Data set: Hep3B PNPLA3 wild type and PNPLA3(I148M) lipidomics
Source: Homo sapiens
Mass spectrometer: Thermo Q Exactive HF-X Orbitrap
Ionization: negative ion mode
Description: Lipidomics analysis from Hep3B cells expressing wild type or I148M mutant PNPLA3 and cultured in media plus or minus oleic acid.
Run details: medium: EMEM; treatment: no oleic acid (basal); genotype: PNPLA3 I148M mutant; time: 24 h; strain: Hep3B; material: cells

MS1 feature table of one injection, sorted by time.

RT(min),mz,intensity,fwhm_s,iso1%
17.36,569.5147,3.8e4,23,-
17.36,757.6465,3.7e4,38,-
17.36,595.5674,3.5e4,53,-
17.38,896.6764,1.3e5,22,-
17.38,1198.7954,6.4e4,5,69
17.38,650.5167,5.8e4,12,-
17.38,964.7008,4.9e4,20,-
17.38,1075.8837,4.1e4,12,-
17.38,850.6692,3.8e4,13,-
17.38,1261.5960,3.6e4,19,-
17.38,675.4435,3.4e4,9,-
17.39,732.6129,2.1e5,5,39
17.39,801.6768,1.1e5,12,-
17.39,876.6845,6.3e4,18,43
17.39,1079.6278,5.5e4,14,69
17.39,303.9135,4.0e4,37,-
17.41,634.6142,1.6e5,7,51
17.41,794.5969,6.5e4,7,-
17.41,556.5011,6.3e4,20,-
17.41,1193.6099,6.0e4,18,-
17.41,553.5214,4.0e4,11,-
17.41,302.8310,3.5e4,35,-
17.42,670.5916,2.2e5,7,46
17.42,747.6157,1.8e5,76,-
17.42,1267.6151,5.3e4,16,59
17.44,697.6101,1.4e5,7,59
17.44,668.6206,1.4e5,4,39
17.44,710.6272,1.4e5,4,47
17.44,778.6151,1.3e5,5,46
17.44,736.6114,8.3e4,4,-
17.44,863.6583,4.1e4,18,-
17.45,894.6207,5.2e4,9,56
17.45,299.2590,3.4e4,5,-
17.47,1378.1080,1.4e5,7,109
17.47,1300.0915,3.8e4,6,96
17.48,824.6982,3.5e4,4,-
17.48,658.4777,3.4e4,30,-
17.50,1290.1531,6.7e4,5,90
17.50,862.6545,6.6e4,23,-
17.51,938.6882,1.1e5,20,55
17.51,662.6098,4.8e4,4,-
17.53,764.6036,5.6e4,5,50
17.54,1039.9021,3.7e4,6,-
17.59,249.0347,3.7e4,17,-
17.60,1046.7713,8.6e4,5,52
17.60,704.6568,3.8e4,5,-
17.60,372.9016,3.5e4,73,-
17.62,706.6360,1.6e5,5,49
17.62,774.6226,1.3e5,5,53
17.63,866.6648,9.5e4,30,-
17.63,214.3823,4.6e4,10,-
17.63,720.5903,4.4e4,18,-
17.65,852.6492,3.2e5,6,52
17.65,814.6355,2.0e5,8,62
17.66,737.6418,2.3e5,5,45
17.66,784.6228,1.3e5,6,54
17.66,834.6287,1.3e5,5,57
17.66,297.2435,3.6e4,43,-
17.67,900.7157,2.2e5,6,60
17.67,674.6454,1.0e5,6,48
17.67,1210.8418,7.9e4,6,86
17.67,968.7023,5.4e4,5,-
17.67,214.3850,5.2e4,9,-
17.67,854.7084,4.1e4,5,-
17.67,899.7231,3.7e4,16,-
17.67,831.5961,3.5e4,24,-
17.69,839.6187,4.8e4,26,56
17.69,861.5945,3.8e4,26,-
17.71,642.5962,5.3e4,4,-
17.71,1059.7636,4.4e4,12,-
17.72,1085.7794,1.3e5,9,75
17.74,773.6431,3.5e4,16,-
17.75,750.6239,1.6e5,6,39
17.75,682.6367,1.5e5,6,54
17.75,985.7487,9.1e4,8,78
17.75,230.9313,7.7e4,185,-
17.79,1011.7642,2.0e5,9,65
17.79,867.6682,6.2e4,32,-
17.80,1037.7795,1.4e5,10,65
17.80,1222.8385,5.1e4,5,71
17.80,817.6513,3.8e4,6,-
17.82,786.6382,4.4e4,6,72
17.82,710.6506,4.3e4,24,-
17.82,249.0299,4.0e4,18,-
17.85,314.1122,5.3e4,62,-
17.85,878.6642,5.2e4,6,-
17.87,668.6123,1.2e5,6,57
17.87,202.9391,9.9e4,98,-
17.87,700.0022,4.5e4,5,-
17.87,248.8866,4.4e4,17,-
17.87,265.1479,4.2e4,29,-
17.87,587.4714,3.9e4,19,-
17.88,780.6729,1.4e5,5,46
17.88,214.3824,1.2e5,7,-
17.88,792.6182,9.1e4,7,-
17.88,1345.2743,9.0e4,4,-
17.88,1334.2430,8.5e4,4,90
17.88,203.9406,6.7e4,45,-
17.88,206.9420,6.3e4,54,-
17.88,728.5567,6.0e4,5,-
17.88,302.8290,5.3e4,5,-
17.88,741.5692,4.7e4,13,-
17.88,689.3313,3.9e4,5,-
17.88,530.3096,3.6e4,18,-
17.89,241.9960,1.2e5,56,-
17.89,854.6639,7.9e4,7,57
17.89,243.1600,4.5e4,7,-
17.89,215.0922,3.5e4,13,-
17.91,720.6519,1.6e5,4,54
17.91,838.7133,1.3e5,5,75
17.91,204.9399,1.1e5,171,-
17.91,941.6953,6.4e4,19,44
17.91,567.5361,5.3e4,99,-
17.91,275.0763,4.6e4,70,-
17.91,430.9285,4.1e4,18,-
17.91,1311.1231,3.8e4,9,-
17.91,230.9859,3.5e4,4,-
17.91,777.5485,3.4e4,10,-
17.92,876.6882,8.5e4,4,-
17.92,1020.6936,6.6e4,4,-
17.94,788.6400,9.7e4,5,64
17.94,1393.9140,3.6e4,21,-
17.95,673.4809,6.0e4,43,-
17.98,234.9291,8.9e4,169,-
18.03,845.6015,4.0e4,39,-
18.03,764.6074,3.5e4,89,-
18.06,896.6360,2.0e5,7,58
18.06,719.5862,1.1e5,136,-
18.06,964.6231,7.8e4,7,-
18.08,788.6389,1.6e5,5,37
18.08,720.6512,1.3e5,6,43
18.08,748.6169,4.3e4,35,-
18.08,1032.6106,3.7e4,6,58
18.08,782.6113,3.5e4,29,-
18.08,1030.8745,3.5e4,18,-
18.08,1017.8365,3.5e4,14,-
18.09,776.6394,9.1e4,5,-
18.09,734.6665,6.7e4,6,38
18.09,1039.9026,4.5e4,7,85
18.09,1107.8902,4.0e4,8,105
18.09,1044.8567,3.6e4,22,-
18.11,708.6517,1.0e5,6,-
18.11,738.5830,5.2e4,101,-
18.11,248.8902,4.1e4,33,-
18.13,762.6004,2.0e5,103,-
18.13,1469.9457,4.0e4,17,-
18.14,504.9365,3.9e4,46,-
18.16,1343.9021,6.4e4,10,89
18.17,696.6517,2.1e5,6,44
18.17,764.6397,1.8e5,6,48
18.17,666.6408,1.0e5,5,44
18.17,734.6298,5.7e4,5,-
18.17,878.6647,5.3e4,7,54
18.17,686.6227,3.8e4,6,54
18.19,249.0329,4.3e4,22,-
18.21,1369.9165,2.6e5,10,84
18.22,1391.8980,3.9e4,9,94
18.24,843.5925,1.2e5,73,-
18.24,763.6040,1.2e5,100,-
18.24,1419.9300,1.1e5,14,92
18.25,825.6330,3.9e4,23,-
18.27,1097.8599,3.6e4,27,-
18.27,823.6274,3.4e4,9,-
18.28,698.6234,8.8e4,8,52
18.28,720.5900,5.5e4,68,-
18.28,1485.9019,3.5e4,9,-
18.30,1417.9141,1.2e5,9,95
18.30,1495.9628,5.4e4,6,67
18.30,249.0305,4.6e4,22,-
18.31,898.7366,5.2e4,6,-
18.31,1467.9298,3.7e4,8,96
18.33,1445.9460,2.2e5,13,89
18.33,697.4636,5.7e4,7,82
18.33,692.6571,3.7e4,8,-
18.35,1399.9438,4.2e4,6,-
18.36,696.6514,1.8e5,5,37
18.36,764.6397,1.1e5,5,45
18.39,710.4715,9.0e4,7,71
18.41,889.7288,1.6e5,21,20
18.41,942.7149,4.0e4,12,-
18.41,987.7628,3.5e4,8,-
18.42,1471.9617,1.9e5,17,89
18.42,706.6721,1.7e5,4,42
18.42,1443.9295,1.6e5,10,90
18.42,1013.7794,8.6e4,9,83
18.42,774.6594,5.3e4,4,-
18.42,1493.9440,4.2e4,12,113
18.42,1579.9022,3.8e4,5,89
18.44,955.7098,1.1e5,19,63
18.44,1511.9159,5.0e4,10,119
18.44,1023.6974,4.5e4,25,-
18.45,1039.7949,1.3e5,8,59
18.45,538.5286,1.0e5,84,-
18.45,827.7019,3.6e4,12,-
18.47,1383.9312,8.6e4,10,86
18.47,842.6647,5.8e4,5,56
18.47,214.3806,4.3e4,10,-
18.48,748.6827,6.3e4,6,-
18.50,537.5252,2.3e5,135,-
18.50,248.8865,5.1e4,28,-
18.50,723.9809,3.7e4,9,57
18.51,1469.9447,1.0e5,10,106
18.51,713.6198,8.5e4,41,-
18.53,1537.9323,4.5e4,8,69
18.56,723.4796,5.5e4,6,38
18.56,326.1874,3.9e4,28,-
18.57,1409.9487,1.6e5,9,86
18.57,848.6749,4.8e4,28,-
18.57,697.6471,4.1e4,4,-
18.59,670.6279,6.2e4,4,-
18.59,706.6728,3.7e4,7,-
18.60,1345.9157,6.5e4,11,72
18.60,874.6914,4.0e4,16,-
18.62,916.7019,1.0e5,24,60
18.62,1374.9420,3.8e4,11,-
18.65,1371.9319,3.0e5,11,88
18.66,739.6571,2.5e5,4,51
18.66,676.6607,1.7e5,5,61
18.66,836.6440,1.5e5,4,55
18.66,214.3846,6.5e4,27,-
18.66,1393.9133,6.0e4,7,61
18.68,1435.9653,1.2e5,9,101
18.68,1497.9735,7.5e4,15,99
18.68,595.5673,4.6e4,56,-
18.68,1011.8117,4.3e4,19,-
18.68,841.6268,3.4e4,58,-
18.69,689.4632,3.4e4,45,-
18.71,890.6860,8.1e4,21,69
18.71,1555.9055,4.1e4,11,96
18.72,1419.9291,1.8e5,11,75
18.72,698.4709,6.6e4,9,67
18.75,1487.9170,6.4e4,8,63
18.75,249.0339,4.9e4,26,-
18.78,1495.9607,6.6e4,9,-
18.78,743.6330,4.0e4,122,-
18.78,1649.9096,3.6e4,11,-
18.79,1513.9323,1.0e5,11,92
18.81,1581.9207,5.9e4,11,102
18.81,736.9889,3.7e4,4,-
18.82,711.4790,1.2e5,9,74
18.82,473.2824,8.7e4,42,41
18.82,839.6184,6.4e4,92,-
18.82,1496.9647,5.8e4,10,-
18.82,225.0074,3.8e4,16,-
18.84,248.8893,4.3e4,7,-
18.84,242.9946,3.6e4,4,-
18.84,816.6080,3.6e4,81,-
18.85,856.6806,8.9e4,6,-
18.88,859.5876,2.2e5,106,63
18.88,1540.9514,8.3e4,9,-
18.88,1607.9344,6.8e4,11,75
18.90,724.4871,9.2e4,9,110
18.91,1471.9612,2.7e5,10,91
18.91,1385.9487,8.5e4,11,98
18.91,724.6832,8.3e4,5,-
18.91,694.6730,4.5e4,5,-
18.91,577.5566,3.5e4,22,-
18.93,736.5850,1.2e5,151,-
18.93,1539.9479,8.0e4,10,-
18.94,659.4540,5.0e4,69,-
18.94,1541.9546,4.7e4,12,-
18.96,551.5407,2.0e5,92,-
18.97,967.8445,4.0e4,5,-
18.97,1462.9833,3.4e4,12,-
18.99,1411.9638,2.4e5,10,80
18.99,715.6128,7.8e4,120,-
18.99,688.9570,3.5e4,75,-
19.00,1497.9766,6.6e4,15,-
19.00,840.6214,4.4e4,76,-
19.02,736.6828,9.8e4,4,46
19.02,804.6705,4.7e4,4,-
19.05,1437.9797,2.8e5,9,74
19.05,1499.9893,5.2e4,12,89
19.05,1459.9616,4.9e4,10,101
19.06,214.3816,5.7e4,20,-
19.06,1347.9311,5.1e4,13,84
19.08,552.5441,7.9e4,71,-
19.09,846.7560,6.9e4,9,66
19.10,1373.9474,1.5e5,14,91
19.10,820.7400,6.1e4,5,53
19.10,822.7562,6.0e4,4,67
19.10,521.9132,3.4e4,75,-
19.12,848.7706,7.8e4,5,69
19.12,214.3799,4.2e4,4,-
19.12,229.1079,3.5e4,53,-
19.12,581.1377,3.4e4,63,-
19.13,1421.9451,1.2e5,14,77
19.13,1396.9321,3.6e4,16,-
19.15,482.3356,4.1e4,22,-
19.16,1463.9993,4.8e4,10,83
19.18,712.4869,1.1e5,10,83
19.18,248.8855,4.8e4,8,-
19.19,735.5816,2.3e5,165,-
19.19,1515.9483,9.8e4,12,113
19.19,1583.9345,6.6e4,11,75
19.19,236.1051,6.4e4,113,-
19.19,213.9104,3.9e4,19,-
19.19,514.4541,3.6e4,63,-
19.21,299.9189,2.7e5,126,-
19.21,737.5802,9.6e4,145,-
19.21,610.5614,6.4e4,17,-
19.22,1543.9692,6.5e4,8,-
19.22,623.5986,4.7e4,71,49
19.22,687.4854,3.5e4,12,-
19.24,725.4950,1.1e5,9,90
19.25,565.5563,2.4e5,87,41
19.25,407.1686,7.3e4,113,-
19.25,1609.9505,6.8e4,11,105
19.25,714.6238,5.3e4,58,-
19.25,1677.9371,4.9e4,7,78
19.25,1517.9557,4.8e4,13,-
19.25,1489.9414,4.6e4,7,-
19.25,647.5108,3.9e4,34,-
19.25,717.6113,3.8e4,109,-
19.27,708.6879,2.5e5,4,47
19.27,583.5300,2.2e5,121,-
19.27,862.6855,6.7e4,5,58
19.27,727.5998,5.4e4,93,-
19.27,776.6760,4.7e4,4,-
19.28,1541.9641,1.2e5,11,103
19.28,580.5755,7.5e4,90,-
19.28,300.9197,4.1e4,23,-
19.28,645.1506,3.4e4,35,-
19.28,1535.9444,3.4e4,11,-
19.30,1294.1246,5.4e4,4,119
19.35,750.6985,6.0e4,4,48
19.35,1387.9634,4.4e4,9,77
19.37,1478.0090,1.7e5,11,91
19.37,1413.9790,1.2e5,14,90
19.38,582.5307,4.7e4,72,-
19.38,1463.9894,3.6e4,11,-
19.40,1439.9949,2.0e5,11,90
19.40,214.3798,5.5e4,11,-
19.40,849.7755,3.4e4,5,-
19.41,822.7562,5.1e4,4,49
19.41,605.5878,3.8e4,26,-
19.43,1461.9756,4.5e4,9,75
19.47,1466.0105,6.4e4,8,90
19.47,1398.9485,4.3e4,10,-
19.47,1013.8251,3.6e4,19,-
19.49,1349.9475,6.6e4,11,72
19.50,1592.3770,5.7e4,5,105
19.52,995.8757,2.2e5,5,71
19.52,1375.9637,1.7e5,12,78
19.52,1063.8642,5.9e4,4,51
19.52,975.9085,3.7e4,5,-
19.53,1404.9883,4.8e4,12,-
19.53,462.3225,4.4e4,64,-
19.55,265.1477,3.6e4,21,-
19.56,1517.9631,4.9e4,15,-
19.59,713.4948,4.0e4,13,81
19.60,1476.9959,1.3e5,11,-
19.60,1518.9666,4.3e4,11,-
19.60,1543.9774,3.7e4,15,97
19.62,579.5721,1.7e5,103,-
19.62,726.5029,4.0e4,9,-
19.65,248.8859,1.1e5,23,-
19.66,727.0035,4.3e4,12,-
19.68,541.4832,8.0e4,74,-
19.68,1480.0207,7.1e4,11,67
19.69,848.7718,2.1e5,4,54
19.69,248.9888,5.6e4,9,-
19.69,716.6161,4.0e4,99,-
19.71,249.0349,1.2e5,7,-
19.72,1415.9936,6.0e4,11,100
19.72,1389.9778,3.4e4,10,79
19.74,249.0287,8.9e4,13,-
19.77,566.9036,4.5e4,11,-
19.77,299.2590,3.6e4,69,-
19.78,674.9342,4.3e4,27,-
19.78,505.9397,3.4e4,7,-
19.79,1442.0089,8.3e4,10,83
19.82,1294.1257,1.2e5,6,81
19.84,844.5971,3.5e4,12,-
19.84,539.5046,3.4e4,13,-
19.85,811.5821,3.7e4,13,-
19.87,798.6054,1.3e5,11,-
19.87,724.8725,4.5e4,34,-
19.91,556.5013,1.3e5,98,-
19.93,1458.0307,9.0e4,11,-
19.93,525.4704,4.5e4,84,-
19.93,1017.8361,4.2e4,29,-
19.93,542.4856,3.8e4,24,-
19.93,529.4713,3.7e4,39,-
19.94,248.8895,1.4e5,18,-
19.94,513.4513,9.7e4,74,-
19.94,773.6416,4.1e4,102,-
19.94,723.6855,4.0e4,26,64
19.94,651.6297,3.5e4,73,-
19.94,457.0776,3.4e4,34,-
19.96,593.5878,1.8e5,102,-
19.96,248.9796,7.9e4,9,-
19.96,556.8800,6.1e4,22,-
19.96,640.5951,5.7e4,52,-
19.96,248.9357,5.4e4,8,-
19.96,488.8928,5.1e4,9,-
19.96,297.1620,4.7e4,11,-
19.96,326.1873,3.5e4,25,-
19.96,387.1021,3.4e4,11,-
19.97,249.0333,1.7e5,10,-
